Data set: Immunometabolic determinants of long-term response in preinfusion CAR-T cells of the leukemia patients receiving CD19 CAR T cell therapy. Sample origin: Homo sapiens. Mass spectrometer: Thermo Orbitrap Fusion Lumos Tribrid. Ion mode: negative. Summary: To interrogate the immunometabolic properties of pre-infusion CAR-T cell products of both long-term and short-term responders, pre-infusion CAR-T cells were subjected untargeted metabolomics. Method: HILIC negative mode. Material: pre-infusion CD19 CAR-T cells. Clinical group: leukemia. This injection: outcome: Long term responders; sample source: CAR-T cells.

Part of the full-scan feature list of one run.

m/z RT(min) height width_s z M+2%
249.9702 0.03 1.0e5 2 - -
346.8722 0.03 5.7e4 2 - -
121.0295 0.04 3.1e5 2 - -
72.0091 0.04 2.9e5 7 - -
139.9990 0.04 2.6e5 8 - -
115.0037 0.04 2.5e5 32 - -
101.0608 0.04 2.2e5 7 - -
95.0251 0.04 2.0e5 2 - -
112.0041 0.04 1.6e5 22 - -
316.8902 0.04 1.5e5 14 1 -
87.0452 0.04 1.5e5 7 - -
236.9529 0.04 1.1e5 3 - -
195.9062 0.04 1.1e5 10 - -
99.0200 0.04 9.4e4 21 - -
272.8832 0.04 7.2e4 8 - -
162.9339 0.04 4.6e4 9 - -
146.0249 0.04 4.5e4 27 - -
169.0507 0.04 3.8e4 16 - -
262.8813 0.04 3.7e4 25 - -
171.1390 0.04 3.6e4 6 - -
115.9494 0.04 3.5e4 33 - -
196.9034 0.04 3.2e4 11 - -
93.0346 0.04 2.8e4 3 - -
123.9021 0.05 2.9e5 15 - -
220.8870 0.05 9.6e4 10 - -
289.0870 0.05 9.3e4 3 - -
129.0922 0.05 5.3e4 8 - -
243.9167 0.05 5.2e4 15 - -
127.0028 0.05 4.7e4 5 - -
240.8707 0.05 3.3e4 10 - -
201.9069 0.06 2.9e5 6 - -
315.8939 0.06 4.6e4 10 - -
127.9990 0.06 3.4e4 19 - -
222.8842 0.06 3.3e4 13 - -
113.9943 0.07 1.2e5 3 - -
158.9330 0.07 8.4e4 3 - -
284.8633 0.07 3.9e4 37 - -
127.0766 0.07 3.2e4 52 - -
202.4748 0.08 1.2e5 10 - -
111.0089 0.08 1.2e5 19 - -
201.3523 0.08 7.3e4 3 - -
232.9790 0.08 4.2e4 7 - -
109.9997 0.09 1.1e5 14 - -
87.0200 0.09 1.0e5 19 - -
85.0295 0.09 1.0e5 25 - -
237.9164 0.09 8.0e4 17 - -
311.9747 0.09 7.4e4 11 - -
166.0509 0.09 7.2e4 18 - -
257.9605 0.09 6.6e4 46 - -
123.0088 0.09 6.3e4 26 - -
197.0610 0.09 6.1e4 3 - -
316.9820 0.09 5.5e4 30 - -
187.0979 0.09 4.1e4 53 - -
97.0044 0.09 4.1e4 15 - -
157.0256 0.09 3.7e4 30 - -
101.0074 0.09 3.0e4 6 - -
158.9120 0.10 1.4e5 46 - -
116.9247 0.10 1.0e5 6 - -
141.0306 0.10 1.0e5 36 - -
115.0150 0.10 8.6e4 25 - -
154.0147 0.10 8.1e4 22 - -
168.0302 0.10 5.0e4 36 - -
156.0303 0.10 4.9e4 23 - -
178.2919 0.10 4.8e4 6 - -
314.9280 0.10 4.5e4 34 - -
74.0247 0.10 3.5e4 28 - -
201.1138 0.10 3.3e4 53 - -
157.0620 0.10 3.3e4 20 - -
162.9400 0.10 3.2e4 43 - -
163.0400 0.10 3.1e4 18 - -
147.0301 0.10 2.9e4 24 - -
311.9014 0.10 2.8e4 6 - -
160.8683 0.10 2.7e4 6 - -
196.9947 0.11 3.1e5 48 - -
263.9398 0.11 2.7e5 52 - -
292.8914 0.11 1.5e5 44 - -
129.0306 0.11 1.3e5 53 - -
234.9215 0.11 9.5e4 45 - -
123.0200 0.11 6.6e4 51 - -
118.0298 0.11 6.5e4 6 - -
280.9974 0.11 5.6e4 25 - -
127.0037 0.11 5.4e4 13 - -
208.9346 0.11 3.7e4 33 - -
293.8909 0.11 3.7e4 17 - -
208.9838 0.11 3.4e4 54 - -
153.0557 0.11 3.2e4 35 - -
164.0214 0.11 3.2e4 18 - -
276.9313 0.11 3.2e4 31 - -
154.0259 0.11 3.1e4 40 - -
293.0028 0.11 3.0e4 35 - -
183.0413 0.11 2.9e4 33 - -
127.0150 0.12 1.9e5 32 - -
113.0244 0.12 1.6e5 33 - -
124.0040 0.12 1.2e5 6 - -
257.9471 0.12 7.9e4 47 - -
199.0362 0.12 4.7e4 33 - -
202.1095 0.12 4.3e4 7 - -
125.0244 0.12 4.1e4 40 - -
94.9950 0.12 4.0e4 54 - -
71.0138 0.12 3.9e4 25 - -
130.0147 0.12 3.5e4 19 - -
163.0036 0.12 3.3e4 16 - -
150.1012 0.12 3.3e4 27 - -
149.0244 0.13 9.3e4 30 - -
137.0356 0.13 7.3e4 83 - -
202.0455 0.13 6.5e4 4 - -
120.0203 0.13 4.2e4 47 - -
184.0614 0.13 2.7e4 52 - -
202.0580 0.13 1.7e5 5 - -
202.0550 0.13 1.1e5 5 - -
221.0307 0.13 9.4e4 33 - -
76.9700 0.13 8.5e4 53 - -
166.9937 0.13 5.4e4 54 - -
198.9546 0.13 5.2e4 46 - -
97.0295 0.13 5.0e4 18 - -
202.1136 0.13 4.5e4 14 - -
178.9838 0.13 4.0e4 30 - -
89.8135 0.13 3.9e4 8 - -
120.0166 0.13 3.7e4 53 - -
110.0361 0.13 3.2e4 28 - -
187.1342 0.13 2.8e4 12 - -
103.0150 0.14 2.2e5 12 - -
98.0248 0.14 1.8e5 54 - -
310.9021 0.14 1.0e5 36 - -
120.0568 0.14 7.9e4 36 - -
334.9384 0.14 4.9e4 19 - -
174.9546 0.14 4.5e4 36 - -
149.0609 0.14 3.8e4 16 - -
144.0303 0.14 3.6e4 37 - -
126.0310 0.14 3.4e4 46 - -
319.0161 0.14 2.9e4 13 - -
95.0251 0.15 2.8e5 9 - -
99.0088 0.15 2.3e5 37 - -
135.0452 0.15 1.6e5 22 - -
122.0329 0.15 1.4e5 27 - -
124.0041 0.15 1.3e5 11 - -
233.9242 0.15 1.3e5 46 - -
102.0197 0.15 1.2e5 54 - -
117.0557 0.15 1.1e5 54 - -
96.0091 0.15 9.9e4 33 - -
103.0401 0.15 9.9e4 55 - -
265.9468 0.15 8.5e4 51 - -
156.0014 0.15 6.5e4 53 - -
258.9578 0.15 4.7e4 31 - -
297.9589 0.15 4.0e4 31 - -
105.0379 0.15 3.8e4 19 - -
264.9502 0.15 3.0e4 30 - -
260.9969 0.15 2.8e4 12 - -
98.9756 0.16 4.7e4 19 - -
139.0400 0.16 4.4e4 33 - -
83.0502 0.16 3.4e4 32 - -
140.9943 0.16 3.0e4 19 - -
211.0978 0.16 2.7e4 31 - -
409.1083 0.17 4.0e4 3 - -
112.9900 0.18 1.2e5 10 - -
292.9457 0.18 1.1e5 47 - -
202.4726 0.18 8.6e4 8 - -
243.8994 0.18 4.3e4 21 - -
179.0381 0.19 2.7e5 54 - -
202.0612 0.19 2.6e5 10 - -
111.0201 0.19 2.6e5 25 - -
102.0098 0.19 1.5e5 49 - -
113.9943 0.19 1.2e5 7 - -
173.0041 0.19 5.7e4 38 - -
116.0434 0.19 4.8e4 31 - -
102.0278 0.19 4.3e4 24 - -
159.1026 0.19 2.9e4 7 - -
202.0531 0.20 5.6e4 2 - -
140.0353 0.20 4.7e4 34 - -
236.9713 0.20 3.4e4 21 - -
234.9758 0.20 9.1e4 23 - -
291.9886 0.20 5.1e4 19 - -
143.0462 0.20 4.5e4 53 - -
121.9441 0.20 4.2e4 44 - -
198.9907 0.20 3.6e4 14 - -
125.9289 0.21 7.0e4 47 - -
269.9156 0.21 4.1e4 41 - -
116.9724 0.21 3.9e4 44 - -
201.0772 0.21 3.3e4 34 - -
201.9862 0.21 3.0e4 7 - -
291.1998 0.21 2.9e4 26 - -
101.0357 0.21 2.8e4 16 - -
113.9943 0.22 1.2e5 5 - -
202.0577 0.23 1.6e5 7 - -
201.6823 0.23 7.4e4 12 - -
94.0298 0.23 3.5e4 44 - -
95.0251 0.24 2.4e5 14 - -
126.9050 0.24 7.8e4 61 - -
158.9465 0.25 9.5e4 10 - -
129.9895 0.25 3.2e4 29 - -
258.9207 0.25 3.2e4 34 - -
116.9338 0.26 3.0e5 7 - -
213.8796 0.26 1.4e5 29 - -
160.9115 0.26 1.3e5 46 - -
132.8679 0.26 7.2e4 33 - -
177.9133 0.27 3.5e4 35 - -
336.8986 0.27 3.3e4 19 - -
229.1441 0.27 2.9e4 23 - -
219.8456 0.27 2.9e4 20 - -
194.9890 0.27 2.8e4 34 - -
112.9899 0.28 1.3e5 9 - -
186.9335 0.28 8.8e4 45 - -
177.9032 0.28 8.1e4 37 - -
118.0047 0.28 6.2e4 35 - -
116.9244 0.28 5.2e4 4 - -
80.9743 0.28 3.6e4 30 - -
254.9611 0.28 3.2e4 44 - -
202.0550 0.28 1.1e5 5 - -
116.9240 0.28 5.8e4 7 - -
315.8334 0.28 4.4e4 26 - -
243.1793 0.29 3.7e4 34 - -
112.9813 0.30 4.9e4 6 - -
261.8922 0.30 2.7e4 13 - -
232.9753 0.31 1.9e5 35 1 -
155.8658 0.31 6.1e4 41 - -
259.8161 0.31 5.0e4 26 - -
127.0036 0.31 3.9e4 4 - -
112.9820 0.31 3.8e4 3 - -
255.1968 0.31 2.8e4 33 - -
153.8687 0.32 8.5e4 41 - -
215.9597 0.32 4.8e4 28 - -
160.8420 0.32 3.1e4 22 - -
302.0548 0.32 2.9e4 31 - -
92.9749 0.33 2.9e5 48 - -
113.9943 0.33 1.2e5 8 - -
257.8190 0.34 1.5e5 32 - -
312.8228 0.34 8.1e4 51 - -
215.8767 0.34 5.7e4 30 - -
112.9893 0.35 1.2e5 4 - -
85.0069 0.35 6.7e4 4 - -
85.0069 0.35 5.5e4 7 - -
130.9574 0.35 4.9e4 45 - -
317.8303 0.35 3.1e4 33 - -
189.8579 0.36 4.2e4 35 - -
156.0668 0.36 2.8e4 15 - -
202.4719 0.36 5.5e4 4 - -
255.8221 0.38 1.3e5 44 - -
214.8796 0.38 8.1e4 37 - -
123.9021 0.40 2.9e5 21 - -
116.9236 0.40 4.9e4 3 - -
202.1122 0.40 4.8e4 4 - -
202.0485 0.41 7.4e4 3 - -
202.0196 0.41 4.2e4 10 - -
103.0149 0.42 9.6e4 19 - -
268.9421 0.42 9.0e4 35 - -
118.9269 0.43 2.4e5 10 - -
187.8612 0.43 5.9e4 35 - -
116.9245 0.43 5.3e4 8 - -
202.0609 0.43 2.6e5 10 - -
201.6867 0.43 6.0e4 5 - -
89.8136 0.43 3.5e4 12 - -
220.1471 0.43 3.2e4 24 - -
202.4750 0.44 8.4e4 5 - -
114.0197 0.45 2.2e5 83 - -
216.8772 0.45 2.8e4 12 - -
263.9496 0.46 2.4e5 52 - -
288.0184 0.46 4.4e4 27 - -
158.9490 0.46 3.4e4 9 - -
117.9325 0.46 3.3e4 15 - -
186.0775 0.46 3.0e4 46 - -
116.9339 0.47 2.9e5 11 - -
111.0200 0.47 2.2e5 5 - -
202.1087 0.47 5.7e4 13 - -
168.9994 0.47 4.2e4 24 - -
248.9790 0.47 3.4e4 5 - -
170.0459 0.47 3.2e4 47 - -
138.9408 0.48 9.4e4 47 - -
288.0015 0.48 6.6e4 9 - -
202.0444 0.48 5.4e4 7 - -
202.1166 0.48 3.8e4 4 - -
112.9898 0.49 1.6e5 9 - -
158.9460 0.49 9.2e4 20 - -
135.9497 0.49 6.9e4 12 - -
290.9969 0.49 4.3e4 51 - -
195.8755 0.49 2.8e4 20 - -
235.1210 0.49 2.7e4 26 - -
184.9380 0.50 2.0e5 45 - -
288.0130 0.50 1.0e5 54 - -
288.0089 0.50 1.0e5 10 - -
245.9836 0.50 9.0e4 54 - -
201.3521 0.50 6.2e4 4 - -
138.9875 0.51 3.9e4 47 - -
202.0187 0.51 3.5e4 3 - -
245.8868 0.52 2.9e4 19 - -
227.0923 0.52 2.9e4 6 - -
111.0201 0.53 2.2e5 6 - -
162.9560 0.53 6.8e4 46 - -
161.0105 0.53 6.5e4 37 - -
116.9254 0.53 5.5e4 7 - -
323.9610 0.53 5.5e4 51 - -
126.0560 0.53 3.6e4 32 - -
116.9310 0.54 9.3e4 11 - -
372.9718 0.54 4.9e4 45 - -
85.0061 0.54 4.7e4 6 - -
305.9868 0.54 3.1e4 34 - -
113.9943 0.55 1.3e5 7 - -
128.9831 0.57 2.8e4 8 - -
432.9536 0.59 4.2e4 52 - -
277.1839 0.59 4.1e4 22 - -
156.0052 0.59 3.5e4 52 - -
118.9269 0.60 2.1e5 2 - -
111.9375 0.60 9.6e4 48 - -
138.9439 0.60 6.6e4 46 - -
158.9315 0.60 4.2e4 4 - -
116.9236 0.61 5.6e4 13 - -
116.9250 0.61 4.9e4 9 - -
135.9391 0.61 3.6e4 12 - -
159.1026 0.61 3.3e4 40 - -
202.0473 0.62 1.4e5 4 - -
202.1056 0.62 1.2e5 3 - -
143.9914 0.62 9.0e4 47 - -
79.9572 0.62 7.7e4 2 - -
193.8804 0.62 3.8e4 39 - -
275.0358 0.62 3.6e4 45 - -
127.0037 0.62 3.5e4 33 - -
124.9840 0.62 3.4e4 36 - -
202.0993 0.63 2.0e5 2 - -
201.6861 0.63 1.8e5 5 - -
202.4753 0.63 1.7e5 3 - -
202.1026 0.63 1.1e5 4 - -
119.9470 0.63 1.1e5 44 - -
74.7370 0.63 9.8e4 2 - -
74.7356 0.63 8.2e4 3 - -
287.9755 0.63 7.6e4 4 - -
89.8136 0.63 6.9e4 2 - -
264.9400 0.63 6.3e4 47 - -
135.9509 0.63 6.1e4 14 - -
268.9631 0.63 5.4e4 7 - -
156.9986 0.63 4.2e4 51 - -
299.2591 0.63 3.1e4 13 - -
199.8519 0.63 2.7e4 11 - -
105.9605 0.64 1.8e5 3 - -
116.9341 0.65 2.3e5 3 - -
118.9269 0.65 2.1e5 8 - -
100.9461 0.65 1.8e5 3 - -
253.0830 0.65 9.6e4 3 - -
85.9996 0.65 6.8e4 6 - -
112.9808 0.65 5.3e4 5 - -
294.9517 0.65 4.4e4 3 - -
100.0040 0.66 2.8e5 7 - -
139.9381 0.66 2.7e5 40 - -
123.9021 0.66 2.7e5 11 - -
141.9376 0.66 7.4e4 47 - -
178.2919 0.66 5.8e4 6 - -
136.9422 0.66 5.5e4 53 - -
133.0506 0.66 3.3e4 50 - -
136.9484 0.67 1.6e5 54 - -
210.9995 0.67 6.3e4 9 - -
244.9758 0.68 5.6e4 53 - -
94.0047 0.68 4.4e4 21 - -
293.0029 0.68 2.7e4 16 - -
109.9421 0.69 2.6e5 58 - -
116.9339 0.69 2.3e5 2 - -
111.0200 0.69 2.2e5 12 - -
278.9871 0.70 3.3e4 52 - -
155.0095 0.70 4.3e4 79 - -
136.0404 0.70 4.2e4 5 - -
287.9791 0.71 9.2e4 6 - -
202.0520 0.71 9.2e4 12 - -
164.9513 0.71 2.7e4 41 - -
249.0226 0.72 1.8e5 3 1 -
112.9812 0.72 5.6e4 10 - -
158.9314 0.72 3.6e4 3 - -
227.1646 0.72 2.9e4 7 - -
139.9381 0.73 2.6e5 3 - -
197.9939 0.74 3.2e4 50 - -
80.9743 0.74 2.7e4 11 - -
112.9893 0.75 1.4e5 6 1 -
298.9583 0.75 8.9e4 3 - -
224.0566 0.75 4.8e4 4 - -
158.9457 0.76 8.5e4 7 - -
112.9902 0.76 8.3e4 14 - -
135.9489 0.76 6.7e4 4 - -
158.9469 0.76 6.0e4 12 - -
135.9513 0.76 4.8e4 7 - -
85.0062 0.76 4.1e4 5 - -
118.9268 0.77 1.8e5 2 - -
202.0447 0.77 7.8e4 4 - -
421.2269 0.77 6.8e4 3 - -
321.2103 0.77 8.1e4 3 - -
288.0183 0.77 4.3e4 15 - -
158.9489 0.77 3.0e4 4 - -
100.0040 0.78 2.6e5 4 - -
156.9908 0.78 3.0e4 31 - -
243.0066 0.78 3.0e4 13 - -
279.1633 0.79 6.5e4 3 - -
337.2053 0.79 5.5e4 3 - -
112.9816 0.79 5.1e4 4 - -
142.0411 0.79 3.2e4 42 - -
465.3043 0.80 2.5e5 3 1 -
309.1734 0.80 9.1e4 4 - -
195.8110 0.80 5.5e4 8 - -
199.8059 0.80 3.4e4 5 - -
168.9893 0.81 1.5e5 4 - -
212.9788 0.81 7.3e4 3 - -
217.0117 0.82 4.3e4 52 - -
400.1220 0.84 1.6e5 5 2 -
698.2874 0.84 1.1e5 5 1 -
671.2688 0.84 9.7e4 4 1 49
717.2746 0.84 4.5e4 2 2 -
